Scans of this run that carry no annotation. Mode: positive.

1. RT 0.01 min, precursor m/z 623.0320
strong (>30%): 289.9421 477.9857 540.0046 623.0317
medium (5-30%): 124.0046 131.9598 260.9875 291.9413 351.9546 353.9585 393.9666 413.9837 415.9693 476.0018 478.9637 539.1891 541.0201 558.0236

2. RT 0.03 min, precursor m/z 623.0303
strong (>30%): 415.9702 456.0046 477.9880 540.0073 623.0275
medium (5-30%): 125.9959 175.0295 244.9229 289.9463 329.9614 351.9510 353.9522 373.9678 413.9740 457.9940 485.7833 541.0080 558.0159

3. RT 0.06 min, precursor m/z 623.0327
strong (>30%): 477.9865 540.0051 623.0305
medium (5-30%): 183.9826 190.9772 331.0033 331.9527 351.9559 353.9574 415.9756 455.9861 475.9979 478.9664 558.0162 559.0222 573.8010 575.7931 609.5927

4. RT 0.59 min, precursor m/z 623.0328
strong (>30%): 477.9803 540.0047 558.0162 623.0327
medium (5-30%): 248.9835 290.9265 331.9475 352.9433 354.9438 393.9730 395.9649 414.9665 416.9671 441.9215 457.9841 476.0033 478.9896 541.0149

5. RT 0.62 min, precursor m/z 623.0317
strong (>30%): 477.9901 540.0090 558.0113 623.0311
medium (5-30%): 125.9962 211.9674 311.9445 331.0030 351.9557 352.9418 353.9546 395.9644 413.9784 455.9885 457.9964 541.0255 558.0579 559.0020

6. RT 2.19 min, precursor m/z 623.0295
strong (>30%): 333.9572 475.9979 477.9959 540.0060 558.0179 623.0318
medium (5-30%): 103.0062 238.9124 247.9339 251.2376 251.9344 292.3184 351.9536 382.7494 400.9072 413.9690 455.9898 496.9838

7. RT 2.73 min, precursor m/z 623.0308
strong (>30%): 393.9755 477.9880 540.0054 623.0296
medium (5-30%): 127.9895 188.0082 201.9707 212.9149 287.9485 327.9651 331.9504 455.9860 476.0045 478.9810 493.9971 519.9997 558.0190 603.0287

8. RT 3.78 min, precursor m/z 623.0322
strong (>30%): 331.9467 475.9921 477.9884 540.0126 623.0302
medium (5-30%): 127.9873 155.0387 188.9772 227.9616 310.9275 349.2957 415.9719 432.8013 435.9748 455.9879 478.9846 542.0270 558.0087

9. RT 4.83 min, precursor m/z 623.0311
strong (>30%): 475.9956 477.9899 540.0058 623.0357
medium (5-30%): 115.0737 144.0625 144.1437 269.9389 289.9415 329.9696 381.9136 393.9758 413.9788 435.1074 468.8248 483.8613 541.0114 558.0234

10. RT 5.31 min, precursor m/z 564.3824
strong (>30%): 107.0519 564.3782
medium (5-30%): 118.0506 161.0257 164.9362 199.9953 210.9646 218.8644 291.2184 316.8687 321.0044 383.0374 408.2963 420.7531 469.0145 529.0046 539.2585 561.1063

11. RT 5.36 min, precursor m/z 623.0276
strong (>30%): 455.9832 476.8080 476.9990 540.0061 558.0088 623.0308
medium (5-30%): 97.9948 268.9273 270.0042 270.9849 311.9480 316.9392 325.8301 331.9983 373.9607 413.9816 415.9798 488.9906

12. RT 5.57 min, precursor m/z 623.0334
strong (>30%): 168.0034 331.9513 393.9737 415.9633 457.9860 477.9908 540.0052 621.4231 623.0283
medium (5-30%): 98.9891 182.9782 190.9936 226.1971 349.9664 351.1294 396.7903 558.0198 560.0177

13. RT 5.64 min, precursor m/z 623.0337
strong (>30%): 475.9950 477.9876 621.4170 623.0374
medium (5-30%): 120.8682 125.9914 147.0676 186.9849 286.9498 287.9487 289.9401 291.9414 331.9733 393.9685 501.4609 540.0142 541.0058 619.3046

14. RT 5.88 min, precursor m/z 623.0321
strong (>30%): 540.0029 623.0317
medium (5-30%): 86.0990 235.0538 247.9239 248.9805 270.9885 336.9427 371.9717 393.9780 415.9753 438.9267 455.9914 477.9890 479.0551 528.9955 558.0154 621.4269

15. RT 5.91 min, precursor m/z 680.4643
strong (>30%): 253.2138 348.8721 443.0047 622.0250 680.4587
medium (5-30%): 110.0733 124.0400 200.8563 314.8232 334.7787 356.9980 462.9897 492.8005 510.0213 516.2578 521.6146 580.0412 582.0345

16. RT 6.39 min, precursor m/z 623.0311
strong (>30%): 455.9951 540.0085 558.0217 623.0309
medium (5-30%): 185.9481 222.9682 288.2174 330.9745 374.0727 383.7342 393.9616 400.3584 446.7533 478.0064 487.6691 494.0019 541.0137 609.1759

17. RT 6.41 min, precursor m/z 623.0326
strong (>30%): 352.9609 457.9768 478.9986 540.0041 558.0188 623.0249 623.0374
medium (5-30%): 142.0916 167.1236 331.9552 413.9708 455.9934 477.0084 477.9951 489.0219 540.9929 574.5204 584.5312

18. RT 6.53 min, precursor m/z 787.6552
strong (>30%): 184.0725
medium (5-30%): 81.0728 117.0937 127.1117 132.0077 175.1307 184.0041 184.0959 185.0734 322.3092 502.3381 565.0731 585.0117 585.0886 605.5549 606.5486 651.5310 739.2037

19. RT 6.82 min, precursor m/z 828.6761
strong (>30%): 184.0762
medium (5-30%): 113.0613 136.0719 152.1515 164.9311 175.1321 184.0204 184.1067 253.2741 264.2622 291.1913 292.3016 602.7754 644.0284 664.8876 731.0336 733.9926 766.6002

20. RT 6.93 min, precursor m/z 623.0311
strong (>30%): 477.9870 540.0101 623.0257
medium (5-30%): 102.9780 161.1290 186.9598 203.0314 204.9733 227.9224 289.9373 331.9802 336.9424 379.2611 393.9805 457.9908 478.9921 505.0011 558.0242

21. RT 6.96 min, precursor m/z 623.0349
strong (>30%): 331.9536 393.9638 415.9791 455.9961 475.9980 540.0099 558.0110 623.0278
medium (5-30%): 212.9176 229.9283 265.2757 268.9728 303.1459 353.9536 416.9487 417.3384 427.9922 504.7372

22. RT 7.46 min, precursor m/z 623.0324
strong (>30%): 91.0581 247.9061 540.0082 558.0128 623.0333
medium (5-30%): 107.0561 125.9916 184.9709 287.9484 301.1461 333.9395 340.8879 371.9728 394.0122 433.9931 531.1240 579.6973 585.5029

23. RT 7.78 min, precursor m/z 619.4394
strong (>30%): 265.2694 619.4355
medium (5-30%): 88.0017 138.0008 154.0772 184.0768 242.2948 268.9861 269.9356 373.9761 375.1379 434.2744 455.2420 456.9910 472.2743 475.9939 540.0031 559.0218

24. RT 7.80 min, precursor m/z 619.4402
strong (>30%): 109.9942 133.0672 193.0097 229.0611 264.2796 292.9201 349.9629 372.9811 375.0339 393.9721 413.9764 417.0057 462.0276 511.2697 540.0076 561.8970 617.5244 619.4385

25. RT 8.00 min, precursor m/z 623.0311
strong (>30%): 208.0987 248.9774 264.2927 265.2728 290.9301 306.1440 331.9471 350.8279 351.9644 455.9893 475.9946 477.9954 545.6149 558.0389 619.4449 620.3536 620.4279 623.0358

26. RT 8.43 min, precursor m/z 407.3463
strong (>30%): 184.0748 264.2696
medium (5-30%): 95.0927 103.0426 125.0139 167.0362 182.1564 185.0787 186.0212 203.1789 257.9969 262.2577 264.3025 265.2736 292.2914 302.3094 359.2967 360.3412

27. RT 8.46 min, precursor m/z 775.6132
strong (>30%): 184.0739
medium (5-30%): 125.0049 147.1206 164.0056 177.1184 180.9510 185.0750 185.0948 205.0872 205.1129 291.9854 330.7283 597.0736 603.5463 631.5618 633.5847 712.6402 715.6735

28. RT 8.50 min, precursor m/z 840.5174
strong (>30%): 184.0735
medium (5-30%): 126.0562 146.9823 155.0115 185.0844 186.0809 192.0088 204.1804 208.0082 340.2935 393.0065 578.5474 656.6051 699.2419 723.4869 779.6238 796.5975 837.6841

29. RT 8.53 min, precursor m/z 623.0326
strong (>30%): 117.0719 248.9804 250.9793 264.2614 290.0187 331.9633 349.9831 395.9609 406.8394 415.9729 475.9969 477.9920 496.7844 532.9619 540.0105 558.0144 586.3489 623.0267

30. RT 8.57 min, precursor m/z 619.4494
strong (>30%): 117.0933 118.0891 124.0421 175.1398 218.0767 218.1149 264.2731 265.2725 284.2855 316.8860 426.3941 427.4004 435.7004 482.8734 501.3580 558.0163 604.5988 617.5127

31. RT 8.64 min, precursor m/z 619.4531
strong (>30%): 140.0704 175.1328 184.0823 234.1708 243.2488 253.2739 264.2684 282.2865 286.3237 477.9896 497.4048 510.3355 570.2922 585.4155 601.5067 604.6023 605.6070 616.5910

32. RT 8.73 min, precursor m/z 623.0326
strong (>30%): 168.9581 184.0768 205.0900 208.9655 242.2855 264.2722 265.2743 478.0329 540.0034 558.0082 621.4330 623.0291
medium (5-30%): 252.2688 268.3149 292.2945 351.9642 476.0054 477.9839

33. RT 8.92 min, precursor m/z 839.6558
strong (>30%): 184.0743
medium (5-30%): 157.1198 185.0789 219.9982 313.2770 347.0963 466.3027 486.3357 577.5056 578.5204 579.5412 580.5318 642.6069 644.6241 661.6320 776.5983 780.5760 782.5690

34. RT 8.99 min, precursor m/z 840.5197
strong (>30%): 184.0746
medium (5-30%): 101.0726 185.0824 209.2242 324.2927 465.3450 523.2002 551.4947 579.5336 580.5233 656.6044 727.5898 778.6094 779.6188 780.5786 781.6023 782.5753 783.5755

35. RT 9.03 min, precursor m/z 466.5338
strong (>30%): 466.5343
medium (5-30%): 143.0004 152.9911 183.0562 184.0769 191.0183 206.0562 209.1063 240.2601 242.2864 270.9883 277.0361 294.0031 321.1681 328.1775 329.1036 447.3455 462.0721

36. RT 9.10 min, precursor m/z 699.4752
strong (>30%): 184.0736
medium (5-30%): 86.1008 117.0942 121.1043 175.1311 176.1410 186.1254 215.1404 233.1737 235.1818 255.1557 273.1655 303.2017 335.1534 406.3184 434.9086 561.5205 699.4766

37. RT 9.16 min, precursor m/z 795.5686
strong (>30%): 184.0746
medium (5-30%): 107.0909 146.9822 173.1358 185.0779 186.0871 218.1268 259.2882 346.2705 459.2419 478.3634 606.5499 607.5545 651.5358 652.5436 653.5444 739.5773 791.5553

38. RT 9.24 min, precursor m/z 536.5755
strong (>30%): 536.5742
medium (5-30%): 89.0809 119.9715 153.0229 172.1716 253.2737 256.2720 281.2953 282.2802 284.2963 285.2996 292.9166 299.3030 311.2941 321.0717 349.3398 494.5403 497.2848

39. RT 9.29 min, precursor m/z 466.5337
strong (>30%): 466.5325
medium (5-30%): 85.1021 138.0941 155.1400 184.0740 185.0273 185.0759 189.7702 201.1549 211.1693 217.9945 227.0288 238.1140 239.2349 242.2977 249.1684 391.8087 425.4013

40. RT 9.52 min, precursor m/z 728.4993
strong (>30%): 184.0747
medium (5-30%): 725.5557 726.5245
weak (<5%): 127.1117 185.0765 200.1190 233.1924 243.1497 292.2165 337.0995 496.3681 517.2791 587.5480 588.5583 589.5585 590.5490 591.5323 627.5234

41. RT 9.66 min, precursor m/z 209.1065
strong (>30%): 150.0689
medium (5-30%): 107.0870 123.0460 123.0791 124.0889 126.0831 131.9052 151.0771 194.1358

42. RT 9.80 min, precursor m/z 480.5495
strong (>30%): 480.5521
medium (5-30%): 55.0592 84.0893 99.0465 145.0520 183.1046 198.2169 202.1176 254.2820 257.2947 258.3097 259.8967 270.3179 282.3165 319.2580 349.2249 352.4045 465.5311

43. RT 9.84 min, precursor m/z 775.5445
strong (>30%): 117.0910 118.0993 175.1334 184.0749 186.1272 215.1440 291.2162 302.7047 633.5854
medium (5-30%): 131.0344 157.1047 234.1789 244.1638 429.2834 637.6359 661.4419 772.5946 773.6342

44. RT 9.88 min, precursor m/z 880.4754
strong (>30%): 305.9813 306.9801 880.4705
medium (5-30%): 173.1174 206.1360 208.0010 245.2181 268.0014 281.9802 284.9919 388.3108 394.2916 523.5955 575.5053 576.5084 577.5198 794.5215 878.7032

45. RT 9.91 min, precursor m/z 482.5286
strong (>30%): 480.5523 482.5312
medium (5-30%): 161.9324 228.2740 229.2297 240.2723 241.7845 242.1617 242.2854 252.9766 254.2794 264.2699 282.3181 286.3102 349.3362 408.4567 464.5226 465.5294

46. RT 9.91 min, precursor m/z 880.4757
strong (>30%): 305.9817 880.4755
medium (5-30%): 186.1241 231.1538 248.9145 283.9996 285.0167 303.9877 306.0429 407.3888 408.3040 428.0295 600.2397 615.1360 631.4731 695.5349 845.2238 878.4808

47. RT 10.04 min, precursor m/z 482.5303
strong (>30%): 480.5502 482.5281
medium (5-30%): 100.1237 123.1231 184.8871 212.8979 224.2376 226.2543 227.2040 240.2635 243.2399 256.2981 259.2918 270.2824 282.3163 283.2782 465.5196 480.0989

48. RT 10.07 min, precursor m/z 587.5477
strong (>30%): 587.5488
medium (5-30%): 140.9070 169.9156 184.0716 222.9890 253.2140 263.1726 318.2326 364.4128 385.1802 413.3084 421.2385 515.3146 530.4963 541.4951 558.0312 584.6803 585.4901

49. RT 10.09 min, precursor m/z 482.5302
strong (>30%): 480.5486 482.5298
medium (5-30%): 173.8532 202.1260 226.2530 228.2672 254.2883 256.3136 258.2809 282.3250 284.2957 299.8637 368.0148 379.1372 439.2638 441.3159 462.5192 464.5175

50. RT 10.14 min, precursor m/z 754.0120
strong (>30%): 184.0742
medium (5-30%): 87.0471 200.1229 203.1278 229.1385 233.1768
weak (<5%): 59.9987 84.1128 86.0988 179.9841 215.1480 248.1590 273.2176 287.1847 287.2120 287.6896 697.4784 735.5428

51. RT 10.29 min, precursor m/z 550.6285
strong (>30%): 550.6249
medium (5-30%): 119.0892 182.1213 184.0768 259.2208 270.3275 282.2824 282.3149 284.2989 288.3182 297.2567 298.3379 411.3542 508.5495 532.5502 547.3759 548.4084 548.5829

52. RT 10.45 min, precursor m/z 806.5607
strong (>30%): 184.0741
medium (5-30%): 131.0660 146.9834 185.0718 186.0752 203.1389 286.1419 449.0622 462.9508 525.3208 578.3329 603.4140 623.5060 625.4958 643.5203 661.6080 747.4897 804.5569

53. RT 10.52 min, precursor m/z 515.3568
strong (>30%): 515.3547
medium (5-30%): 97.0781 151.1477 157.1246 181.9578 227.9645 290.0356 318.7857 325.8159 331.1985 342.1364 363.8018 399.2412 411.2778 450.4663 469.3243 476.2571 513.3486

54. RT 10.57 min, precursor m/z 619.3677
strong (>30%): 85.0289 85.1004 281.1644 322.1562 345.2177 435.9795 471.2995 477.9948 498.8742 540.0071 558.0104 559.5176 560.5327 561.5244 615.6156 616.5862 617.5079 619.3655

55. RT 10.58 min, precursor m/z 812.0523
strong (>30%): 87.0451 184.0739 200.1174 203.1295 229.1442 261.1720 616.5949 634.6155 796.6699 808.5825 809.5853 812.0565
medium (5-30%): 122.1016 258.1667 284.7083 635.6181 750.6407 797.6696

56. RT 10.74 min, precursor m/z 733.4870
strong (>30%): 184.0737
medium (5-30%): 99.1237 117.0892 158.1580 174.1523 177.1242 185.0809 206.1454 235.1637 255.1557 273.2128 366.1110 591.4966 617.5123 618.5245 730.1633 731.5981 733.4905

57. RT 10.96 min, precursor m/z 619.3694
strong (>30%): 264.2714 573.3599 616.5753 619.3688
medium (5-30%): 121.1066 135.0074 145.9993 216.1147 222.9711 282.2985 331.9697 388.7307 393.9864 413.9714 477.9899 495.0362 558.0293 617.2781

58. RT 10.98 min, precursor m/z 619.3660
strong (>30%): 616.5653 619.3668
medium (5-30%): 49.0415 249.1311 264.2675 265.2696 282.2784 292.2200 306.8226 362.3287 499.2466 559.5206 559.9626 560.9744 612.2164 617.4615 617.5084 617.5679

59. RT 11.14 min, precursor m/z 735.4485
strong (>30%): 184.0754 735.4501
medium (5-30%): 56.9858 87.0458 142.9480 151.1329 182.8974 185.0774 189.1627 200.9547 216.9274 313.1392 320.3205 373.2497 412.8633 431.2802 620.5255 677.4052

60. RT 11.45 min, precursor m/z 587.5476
strong (>30%): 587.5490
medium (5-30%): 94.0199 101.0726 192.1905 253.8881 260.1147 283.2644 326.9975 336.8405 384.9772 385.2112 460.9731 487.3045 529.4893 545.1506 546.3673 551.0889 585.6129

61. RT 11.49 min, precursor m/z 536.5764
strong (>30%): 282.2827 536.5786
medium (5-30%): 86.1045 157.0450 226.8974 265.2677 270.3213 281.2942 282.3418 283.2845 284.2933 286.3070 299.3065 338.3891 426.8074 471.7839 533.5590 534.5623

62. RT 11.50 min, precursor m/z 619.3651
strong (>30%): 619.3693
medium (5-30%): 181.0848 227.1310 266.8486 284.9800 287.8259 399.2056 400.2031 411.1490 413.2234 422.2957 475.9840 517.1526 557.5568 573.3610 604.9978 616.5862 617.5672

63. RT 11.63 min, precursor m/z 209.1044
strong (>30%): 150.0674
medium (5-30%): 107.0620 107.0847 108.0660 109.0374 124.0892 151.0695 180.0670 182.0811
weak (<5%): 152.1881

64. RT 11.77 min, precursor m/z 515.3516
strong (>30%): 515.3536
medium (5-30%): 102.0961 162.1801 176.0616 184.8865 232.2063 256.2664 258.9677 283.2637 284.8316 318.7955 345.2496 349.2724 370.2330 383.1530 415.8489 455.5211 513.5176

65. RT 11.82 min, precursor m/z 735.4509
strong (>30%): 184.0759 735.4488
medium (5-30%): 135.0052 138.1155 164.0059 185.0737 216.9280 227.9618 273.1429 307.9382 324.8842 354.9808 381.0718 405.3419 499.3804 598.5181 689.4266 733.2933

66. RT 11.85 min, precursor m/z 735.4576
strong (>30%): 184.0739 735.4555
medium (5-30%): 120.9644 131.0571 152.1564 169.2012 185.0849 216.9249 234.2409 283.3014 378.8435 462.9771 476.2965 524.9891 640.7587 650.9885 732.5107 733.4918

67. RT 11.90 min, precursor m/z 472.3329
strong (>30%): 90.9821 107.9814 110.1006 129.9964 138.9083 242.2824 339.0914 355.1412 355.2386 359.1871 385.7105 432.2222 434.2288 467.0703 469.3799 470.2332 470.3786 472.3335

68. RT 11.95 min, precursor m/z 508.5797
strong (>30%): 508.5790
medium (5-30%): 90.9820 111.1207 132.0813 136.0427 158.0177 240.2628 248.1670 254.2848 256.2621 256.2941 271.3120 277.0820 283.2653 287.0907 311.2950 399.2605 470.3405

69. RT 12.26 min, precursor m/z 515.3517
strong (>30%): 515.3511
medium (5-30%): 184.8911 208.8982 210.1815 227.2524 245.1080 256.2615 269.2487 283.2595 284.2606 285.3004 307.2177 318.7875 391.2208 396.3685 494.5775 513.4493 513.5026

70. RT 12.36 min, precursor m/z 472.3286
strong (>30%): 176.0638 327.1364 472.3277
medium (5-30%): 150.9981 184.8889 189.0392 216.9210 239.0345 251.1075 258.1043 283.2700 284.8211 338.3036 341.2072 386.9868 429.2092 437.8469 470.4342

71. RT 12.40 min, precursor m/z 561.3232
strong (>30%): 559.3810 559.5121 561.3259
medium (5-30%): 90.9799 174.9342 183.0825 197.0008 206.8925 282.2808 304.9824 308.2368 417.2483 457.2805 515.3313 516.3224 524.5637 538.3015 557.5831

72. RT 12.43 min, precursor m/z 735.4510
strong (>30%): 184.0743 735.4509
medium (5-30%): 97.1013 173.1485 185.0838 190.9712 244.1636 266.8478 282.2743 287.1949 318.8560 399.2283 475.2934 508.5576 599.4976 620.5153 696.4722 733.6618

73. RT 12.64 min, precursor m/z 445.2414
strong (>30%): 445.2397
medium (5-30%): 139.0373 159.0266 167.0285 170.9692 182.9890 229.1185 256.2723 270.2723 291.2252 318.2183 342.1954 353.0953 399.2465 443.1332 443.2504 443.2978 443.3379

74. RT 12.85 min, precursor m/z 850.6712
strong (>30%): 850.6759
medium (5-30%): 146.9833 244.8482 424.8445 434.1671 721.4554 721.6316 723.4965 765.5328 780.5497 781.5490 782.5526 782.6274 783.5695 786.1124 794.5955 804.1273 848.5682

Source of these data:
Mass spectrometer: maXis
Study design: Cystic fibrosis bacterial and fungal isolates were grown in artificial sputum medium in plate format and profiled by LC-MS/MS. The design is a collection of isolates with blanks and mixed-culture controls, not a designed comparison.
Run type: blank
Dataset: CF Strains ASM Media
Keywords: Cystic Fibrosis, isolates, pathogen
MassIVE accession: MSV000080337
